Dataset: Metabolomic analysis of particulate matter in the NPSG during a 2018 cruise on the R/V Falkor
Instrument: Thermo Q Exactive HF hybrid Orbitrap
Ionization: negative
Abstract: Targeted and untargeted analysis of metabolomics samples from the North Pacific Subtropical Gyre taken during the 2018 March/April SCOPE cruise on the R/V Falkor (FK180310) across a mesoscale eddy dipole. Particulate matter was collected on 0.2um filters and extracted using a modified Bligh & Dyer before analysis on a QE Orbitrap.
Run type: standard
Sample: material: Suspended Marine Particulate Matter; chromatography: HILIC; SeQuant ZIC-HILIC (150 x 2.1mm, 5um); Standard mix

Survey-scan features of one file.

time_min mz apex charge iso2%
21.42 227.326 1.9e5 - -
21.42 144.974 9.8e4 - -
21.44 185.082 1.2e5 - -
21.45 199.170 1.2e5 - -
21.45 207.953 1.2e5 - -
21.47 149.962 1.9e5 - -
21.47 94.913 1.5e5 - -
21.47 213.073 1.1e5 - -
21.48 60.870 4.1e5 - -
21.48 133.059 1.5e5 - -
21.48 172.051 1.2e5 - -
21.48 214.933 1.1e5 - -
21.48 200.057 1.1e5 - -
21.48 204.089 9.7e4 - -
21.48 129.091 9.7e4 - -
21.48 143.070 7.3e4 - -
21.50 164.082 1.2e5 - -
21.50 116.927 8.0e4 - -
21.50 117.045 7.9e4 - -
21.50 115.029 7.6e4 - -
21.51 165.077 1.0e5 - -
21.51 160.062 7.8e4 - -
21.53 179.057 2.4e5 - -
21.53 154.061 2.1e5 - -
21.53 163.051 9.0e4 - -
21.55 87.924 5.3e4 - -
